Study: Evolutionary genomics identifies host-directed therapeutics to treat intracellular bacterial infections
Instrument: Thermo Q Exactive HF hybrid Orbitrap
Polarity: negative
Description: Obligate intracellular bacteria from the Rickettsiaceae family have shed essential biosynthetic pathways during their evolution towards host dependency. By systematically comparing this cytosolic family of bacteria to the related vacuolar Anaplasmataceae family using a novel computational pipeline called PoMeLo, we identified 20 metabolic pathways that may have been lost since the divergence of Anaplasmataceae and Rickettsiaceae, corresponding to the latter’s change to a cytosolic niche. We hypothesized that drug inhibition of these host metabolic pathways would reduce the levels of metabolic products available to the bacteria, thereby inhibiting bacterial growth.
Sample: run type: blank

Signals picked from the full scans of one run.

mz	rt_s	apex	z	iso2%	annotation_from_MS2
155.874	66	7.1e5	-	-
293.176	66	5.5e6	1	-	C14H29O4S-
178.880	66	1.9e6	-	-
183.848	66	1.6e6	-	-
185.845	66	1.0e6	-	-
381.232	66	8.3e5	1	-
180.879	66	7.7e5	-	-
162.982	67	2.3e6	-	-
118.992	67	1.2e6	-	-
339.265	68	9.2e6	1	2
353.200	68	4.3e6	1	4
221.082	69	9.1e5	1	-
132.868	69	8.9e5	-	-
173.118	69	8.2e5	1	-	C9H17O3-
311.186	70	7.2e5	1	-	C17H27O5-
397.227	71	2.3e6	1	3
187.861	72	2.0e6	-	-
189.858	72	1.2e6	-	-
134.865	72	7.0e5	-	-
61.988	72	1.1e6	-	-
239.129	72	2.2e6	1	-	C13H19O4-
252.073	73	6.9e5	1	-	C9H18NO3S2-
173.118	73	9.9e5	1	-	C9H17O3-
441.253	73	9.0e5	1	-
339.200	74	9.6e6	1	4
126.905	75	2.7e6	-	-
171.066	75	7.5e5	1	-
325.184	75	2.3e7	1	4	C18H29O3S-
144.992	75	2.0e6	-	-
316.739	75	1.3e6	-	-
252.778	75	7.4e5	-	-
89.024	76	1.4e6	-	-
311.169	76	3.3e7	1	4	C17H27O3S-
91.004	76	1.1e7	-	-
213.964	76	4.7e6	-	-	C7H4NO3S2-
227.093	76	1.5e6	1	-	C11H15O5-
457.099	76	7.6e5	1	-
417.211	76	7.2e5	-	-	C24H33O4S-
112.985	78	5.5e8	1	-
68.996	78	5.0e7	1	-
394.891	78	3.8e7	1	4
226.978	78	2.4e7	1	-	C4HF6O4-
113.989	78	1.2e7	-	-
316.874	78	3.9e6	1	27
392.895	78	2.3e6	1	-
248.960	78	1.3e6	-	-	C4F6NaO4-
299.919	78	1.2e6	-	-
326.903	78	9.4e5	-	-
112.648	78	9.0e5	-	-
258.916	78	8.4e5	-	-
676.796	78	7.3e5	-	-
242.176	78	2.8e6	1	-	C13H24NO3-
343.893	78	7.0e5	-	-
297.153	79	1.5e7	1	4
238.858	79	1.1e6	-	-
240.855	79	7.2e5	-	-
91.004	79	1.2e7	-	-
293.143	79	2.3e6	1	-	C13H25O5S-
265.877	79	7.5e5	-	-
137.024	80	3.7e6	1	-	C7H5O3-
236.096	80	3.1e6	1	4	C9H18NO4S-
187.861	80	1.1e6	-	-
189.858	80	7.2e5	-	-
132.868	80	6.8e5	-	-
157.051	81	2.8e6	1	-
160.842	81	1.5e6	-	-
162.839	81	1.5e6	-	-
201.113	81	1.1e6	1	-
91.004	81	1.1e7	-	-
152.986	81	2.1e6	-	-	C3H5O5S-
143.035	81	1.1e6	-	-
187.098	82	9.0e6	1	-	C9H15O4-
173.082	82	6.0e6	1	-	Suberic acid, C8H14O4 [M-H]-
181.992	82	2.2e6	1	-
169.067	82	7.3e5	-	-
82.954	83	7.0e6	-	-
207.012	83	5.3e6	1	-	C10H7O3S-
186.114	83	2.6e6	-	-
115.004	83	2.3e6	-	-	C4H3O4-
144.992	83	1.5e6	-	-
127.001	83	1.0e6	-	-
235.926	83	1.0e6	-	-
180.034	83	9.9e5	-	-	C5H10NO4S-
159.066	83	9.4e5	1	-
185.028	83	8.2e5	-	-
145.051	83	7.9e5	-	-
171.012	83	6.6e6	1	4
148.071	84	4.6e6	1	-
146.939	84	4.2e6	-	-
336.859	85	1.0e6	1	22
61.988	85	2.0e6	-	-
132.868	86	9.2e5	-	-
134.865	87	7.1e5	-	-
214.880	87	1.4e6	1	32
91.004	90	1.0e7	-	-
162.839	92	2.1e6	-	-
164.836	92	7.1e5	-	-
255.822	93	7.0e5	-	-
257.819	93	6.7e5	-	-
61.988	95	1.1e6	-	-
